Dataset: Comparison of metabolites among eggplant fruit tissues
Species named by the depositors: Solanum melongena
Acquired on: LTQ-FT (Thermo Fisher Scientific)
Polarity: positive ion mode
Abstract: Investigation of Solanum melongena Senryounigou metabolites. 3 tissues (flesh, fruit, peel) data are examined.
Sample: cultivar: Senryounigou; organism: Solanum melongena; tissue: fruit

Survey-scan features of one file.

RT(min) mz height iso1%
2.43 611.288 8.5e2 -
2.43 570.326 4.7e2 -
2.48 1120.822 4.6e2 -
2.48 811.855 4.0e2 -
2.53 1123.704 7.6e2 87
2.53 608.274 5.5e2 -
2.53 1103.623 4.0e2 -
2.53 811.947 3.2e2 -
2.58 235.173 8.5e2 -
2.58 810.790 3.1e2 -
2.65 1103.753 6.4e2 -
2.65 1102.827 5.2e2 -
2.65 470.358 3.3e2 -
2.65 380.013 3.0e2 -
2.65 376.061 2.5e2 -
2.69 376.019 1.1e3 -
2.69 405.208 4.1e2 -
2.69 625.263 3.0e2 -
2.69 117.589 2.9e2 -
2.69 377.029 2.7e2 -
2.74 266.227 3.5e2 -
2.84 1120.695 4.9e2 -
2.84 810.152 2.4e2 -
2.90 541.282 9.0e2 -
2.90 1118.854 5.8e2 -
2.90 611.263 3.1e2 -
2.90 378.006 2.7e2 -
2.95 266.233 7.9e2 -
2.95 1102.581 6.5e2 -
2.95 469.339 3.2e2 -
2.95 391.263 2.7e2 -
2.95 235.192 2.7e2 -
3.00 570.828 5.8e2 -
3.00 188.017 5.2e2 -
3.00 540.592 3.2e2 -
3.00 392.276 2.3e2 -
3.00 249.201 1.9e2 -
3.00 377.994 1.9e2 -
3.05 1494.697 7.2e2 -
3.05 551.331 4.2e2 -
3.05 810.231 3.7e2 -
3.10 1118.640 9.4e2 -
3.10 1101.501 3.3e2 -
3.16 378.016 1.1e3 -
3.21 540.950 8.6e2 -
3.21 304.648 6.5e2 -
3.21 811.353 4.9e2 -
3.21 1119.856 4.8e2 -
3.21 380.027 4.4e2 -
3.21 551.815 3.0e2 -
3.26 1361.268 4.0e2 -
3.26 266.223 3.0e2 -
3.26 1102.872 2.8e2 -
3.32 551.340 3.6e2 -
3.32 811.876 3.5e2 -
3.37 249.206 1.3e3 -
3.42 1146.846 4.0e2 -
3.47 189.015 4.2e2 -
3.47 611.262 3.1e2 -
3.52 1119.602 4.3e2 -
3.52 391.277 4.3e2 -
3.58 1133.746 5.3e2 -
3.58 1139.615 3.5e2 -
3.58 1147.809 3.4e2 -
3.58 379.030 3.4e2 -
3.58 810.547 2.8e2 -
3.58 376.064 2.4e2 -
3.63 1123.557 2.7e2 -
3.63 224.187 2.6e2 -
3.69 609.206 3.0e2 -
3.69 625.262 2.7e2 -
3.74 392.288 5.4e2 -
3.74 1103.584 4.1e2 -
3.74 625.303 3.7e2 -
3.74 812.410 2.8e2 -
3.79 608.274 6.4e2 -
3.84 1119.695 1.1e3 -
3.84 235.184 1.1e3 -
3.84 469.362 2.6e2 -
3.89 436.343 1.1e3 -
3.94 376.019 1.1e3 -
3.94 552.356 8.6e2 -
3.94 1146.806 6.2e2 -
3.94 391.274 6.0e2 -
3.94 379.031 5.0e2 -
3.94 1118.895 3.5e2 -
3.94 376.057 3.4e2 -
3.99 308.001 5.8e2 -
3.99 1121.744 5.1e2 -
4.04 1146.714 5.0e2 -
4.04 612.208 4.9e2 -
4.10 1118.772 1.3e3 -
4.10 236.184 1.0e3 -
4.10 810.307 4.4e2 -
4.14 1146.847 4.3e2 -
4.14 391.263 3.1e2 -
4.21 811.921 1.9e3 -
4.21 324.207 8.3e2 -
4.21 378.006 2.5e2 -
4.26 540.612 1.2e3 -
